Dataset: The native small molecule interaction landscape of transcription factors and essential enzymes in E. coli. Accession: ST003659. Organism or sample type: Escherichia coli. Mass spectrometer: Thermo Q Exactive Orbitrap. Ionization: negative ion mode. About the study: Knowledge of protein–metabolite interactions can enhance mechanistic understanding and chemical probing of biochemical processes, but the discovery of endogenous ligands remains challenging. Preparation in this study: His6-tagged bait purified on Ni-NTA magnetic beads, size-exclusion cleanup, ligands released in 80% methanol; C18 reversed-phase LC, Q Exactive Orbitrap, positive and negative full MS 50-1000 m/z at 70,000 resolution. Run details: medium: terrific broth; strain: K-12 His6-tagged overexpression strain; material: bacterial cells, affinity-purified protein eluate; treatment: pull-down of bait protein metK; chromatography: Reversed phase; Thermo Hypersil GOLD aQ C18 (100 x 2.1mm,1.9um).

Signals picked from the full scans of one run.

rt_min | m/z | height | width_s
0.91 | 185.044 | 2.2e5 | 6
0.91 | 221.066 | 2.2e5 | 6
0.91 | 145.013 | 2.1e5 | 5
0.91 | 279.108 | 2.0e5 | 7
0.91 | 239.113 | 1.9e5 | 10
0.91 | 297.118 | 1.9e5 | 6
0.91 | 207.050 | 1.8e5 | 5
0.91 | 124.075 | 1.8e5 | 7
0.91 | 253.092 | 1.7e5 | 5
0.91 | 215.055 | 1.6e5 | 7
0.91 | 311.134 | 1.6e5 | 6
0.91 | 245.066 | 1.5e5 | 6
0.91 | 171.029 | 1.5e5 | 6
0.91 | 309.119 | 1.3e5 | 6
0.91 | 233.066 | 1.3e5 | 6
0.91 | 251.077 | 1.3e5 | 5
0.91 | 247.082 | 1.2e5 | 7
0.93 | 142.050 | 9.2e6 | 7
0.93 | 115.002 | 2.7e6 | 6
0.93 | 177.022 | 1.2e6 | 6
0.93 | 186.076 | 1.1e6 | 7
0.93 | 145.049 | 8.4e5 | 7
0.93 | 147.029 | 7.4e5 | 6
0.93 | 163.060 | 6.7e5 | 7
0.93 | 159.029 | 6.0e5 | 7
0.93 | 161.044 | 5.7e5 | 10
0.93 | 119.034 | 5.4e5 | 7
0.93 | 129.018 | 4.6e5 | 7
0.93 | 173.044 | 4.1e5 | 8
0.93 | 205.071 | 3.4e5 | 7
0.93 | 117.018 | 3.2e5 | 9
0.93 | 168.065 | 3.1e5 | 8
0.93 | 131.034 | 3.0e5 | 8
0.93 | 235.082 | 2.8e5 | 8
0.93 | 158.019 | 2.4e5 | 5
0.93 | 191.055 | 2.4e5 | 7
0.93 | 105.000 | 2.2e5 | 6
0.93 | 165.018 | 2.0e5 | 8
0.93 | 239.032 | 1.7e5 | 6
0.93 | 160.060 | 1.7e5 | 7
0.93 | 217.071 | 1.7e5 | 7
0.93 | 143.034 | 1.6e5 | 7
0.93 | 198.076 | 1.5e5 | 6
0.93 | 170.045 | 1.3e5 | 6
0.93 | 313.069 | 1.3e5 | 5
0.96 | 200.092 | 2.2e6 | 6
0.96 | 214.108 | 1.5e6 | 7
0.96 | 132.867 | 1.2e6 | 7
0.96 | 154.927 | 1.1e6 | 5
0.96 | 134.864 | 8.5e5 | 6
0.96 | 126.904 | 8.5e5 | 8
0.96 | 216.928 | 7.3e5 | 6
0.96 | 171.065 | 5.6e5 | 7
0.96 | 207.087 | 4.7e5 | 7
0.96 | 156.924 | 3.7e5 | 4
0.96 | 198.917 | 3.4e5 | 5
0.96 | 136.862 | 3.4e5 | 6
0.96 | 198.040 | 3.2e5 | 6
0.96 | 175.060 | 2.7e5 | 8
0.96 | 159.065 | 2.6e5 | 11
0.96 | 173.081 | 2.5e5 | 8
0.96 | 251.113 | 2.2e5 | 7
0.96 | 187.060 | 2.1e5 | 8
0.96 | 110.035 | 2.0e5 | 7
0.96 | 133.049 | 2.0e5 | 10
0.96 | 249.097 | 2.0e5 | 7
0.96 | 126.018 | 1.8e5 | 7
0.96 | 156.102 | 1.7e5 | 7
0.96 | 369.176 | 1.6e5 | 8
0.96 | 117.054 | 1.5e5 | 11
0.96 | 293.124 | 1.4e5 | 6
0.96 | 135.944 | 1.4e5 | 11
0.96 | 138.018 | 1.3e5 | 10
0.96 | 216.087 | 1.2e5 | 6
0.96 | 217.107 | 1.2e5 | 6
0.96 | 204.062 | 1.2e5 | 6
0.96 | 156.065 | 1.2e5 | 6
0.96 | 199.060 | 1.2e5 | 7
0.98 | 148.951 | 1.4e7 | 7
0.98 | 144.963 | 5.4e6 | 5
0.98 | 233.102 | 2.2e6 | 6
0.98 | 118.950 | 7.7e5 | 6
0.98 | 150.947 | 6.9e5 | 7
0.98 | 152.034 | 5.6e5 | 5
0.98 | 277.129 | 5.5e5 | 6
0.98 | 253.071 | 4.9e5 | 6
0.98 | 187.097 | 4.1e5 | 10
0.98 | 231.087 | 3.2e5 | 8
0.98 | 168.029 | 3.2e5 | 6
0.98 | 136.961 | 2.9e5 | 6
0.98 | 215.092 | 2.9e5 | 11
0.98 | 158.943 | 2.6e5 | 37
0.98 | 164.956 | 2.6e5 | 5
0.98 | 151.039 | 2.5e5 | 13
0.98 | 259.118 | 2.5e5 | 7
0.98 | 127.075 | 2.2e5 | 7
0.98 | 381.119 | 2.2e5 | 5
0.98 | 227.092 | 2.0e5 | 7
0.98 | 131.070 | 1.9e5 | 17
0.98 | 203.092 | 1.8e5 | 7
0.98 | 293.176 | 1.7e5 | 14
0.98 | 219.087 | 1.7e5 | 8
0.98 | 295.139 | 1.6e5 | 10
0.98 | 201.076 | 1.5e5 | 10
0.98 | 245.102 | 1.5e5 | 7
0.98 | 335.171 | 1.4e5 | 6
0.98 | 189.076 | 1.4e5 | 8
0.98 | 289.129 | 1.4e5 | 7
0.98 | 230.103 | 1.4e5 | 6
0.98 | 115.919 | 1.3e5 | 8
0.98 | 213.076 | 1.3e5 | 11
1.00 | 170.081 | 1.5e6 | 6
1.00 | 123.901 | 1.2e6 | 10
1.00 | 183.950 | 9.6e5 | 5
1.00 | 121.028 | 7.5e5 | 12
1.00 | 245.925 | 7.1e5 | 6
1.00 | 270.931 | 6.5e5 | 5
1.00 | 223.942 | 6.1e5 | 6
1.00 | 126.091 | 5.8e5 | 6
1.00 | 311.897 | 4.8e5 | 5
1.00 | 180.925 | 4.7e5 | 6
1.00 | 205.932 | 4.7e5 | 5
1.00 | 125.899 | 4.5e5 | 7
1.00 | 310.924 | 4.4e5 | 5
1.00 | 186.938 | 4.0e5 | 5
1.00 | 224.915 | 3.8e5 | 32
1.00 | 228.123 | 3.6e5 | 7
1.00 | 286.890 | 3.6e5 | 7
1.00 | 264.908 | 3.2e5 | 28
1.00 | 248.949 | 3.1e5 | 5
1.00 | 352.862 | 3.1e5 | 14
1.00 | 220.918 | 2.9e5 | 8
1.00 | 112.984 | 2.7e5 | 19
1.00 | 289.915 | 2.5e5 | 6
1.00 | 226.931 | 2.4e5 | 6
1.00 | 375.922 | 2.1e5 | 5
1.00 | 251.938 | 2.1e5 | 5
1.00 | 127.896 | 2.1e5 | 10
1.00 | 118.903 | 1.9e5 | 8
1.00 | 223.798 | 1.8e5 | 5
1.00 | 116.906 | 1.7e5 | 8
1.00 | 288.887 | 1.4e5 | 5
1.00 | 165.055 | 1.3e5 | 8
1.00 | 221.800 | 1.2e5 | 5
1.00 | 243.123 | 1.2e5 | 8
1.02 | 212.972 | 3.1e6 | 9
1.02 | 277.972 | 1.5e6 | 6
1.02 | 107.007 | 1.4e6 | 7
1.02 | 317.964 | 1.3e6 | 7
1.02 | 280.960 | 7.4e5 | 7
1.02 | 147.973 | 6.3e5 | 12
1.02 | 320.952 | 5.1e5 | 8
1.02 | 376.895 | 4.6e5 | 5
1.02 | 182.988 | 4.0e5 | 13
1.02 | 448.935 | 3.8e5 | 5
1.02 | 488.927 | 3.6e5 | 6
1.02 | 382.963 | 3.5e5 | 5
1.02 | 564.790 | 3.4e5 | 20
1.02 | 342.971 | 3.4e5 | 5
1.02 | 458.826 | 3.1e5 | 20
1.02 | 351.889 | 2.9e5 | 6
1.02 | 523.825 | 2.8e5 | 7
1.02 | 417.861 | 2.7e5 | 15
1.02 | 416.887 | 2.7e5 | 5
1.02 | 395.879 | 2.7e5 | 8
1.02 | 329.907 | 2.6e5 | 7
1.02 | 211.999 | 2.6e5 | 6
1.02 | 294.975 | 2.3e5 | 5
1.02 | 501.843 | 2.3e5 | 8
1.02 | 629.789 | 2.2e5 | 5
1.02 | 563.817 | 2.2e5 | 6
1.02 | 710.746 | 2.0e5 | 10
1.02 | 435.870 | 1.7e5 | 13
1.02 | 498.818 | 1.7e5 | 19
1.02 | 392.854 | 1.6e5 | 20
1.02 | 735.754 | 1.6e5 | 8
1.02 | 604.783 | 1.5e5 | 20
1.02 | 243.160 | 1.4e5 | 6
1.02 | 460.878 | 1.2e5 | 5
1.03 | 252.965 | 4.2e6 | 9
1.03 | 318.937 | 3.3e6 | 9
1.03 | 358.929 | 3.0e6 | 9
1.03 | 255.953 | 1.7e6 | 12
1.03 | 215.961 | 1.3e6 | 11
1.03 | 423.928 | 1.2e6 | 8
1.03 | 530.865 | 1.2e6 | 9
1.03 | 383.936 | 1.2e6 | 7
1.03 | 570.858 | 8.3e5 | 9
1.03 | 636.830 | 6.6e5 | 8
1.03 | 489.900 | 6.5e5 | 8
1.03 | 426.917 | 5.9e5 | 8
1.03 | 529.893 | 5.0e5 | 8
1.03 | 386.924 | 4.9e5 | 9
1.03 | 269.969 | 4.8e5 | 11
1.03 | 398.922 | 4.8e5 | 9
1.03 | 292.958 | 4.5e5 | 11
1.03 | 676.822 | 4.4e5 | 8
1.03 | 229.976 | 4.0e5 | 11
1.03 | 595.865 | 3.7e5 | 8
1.03 | 742.794 | 3.6e5 | 8
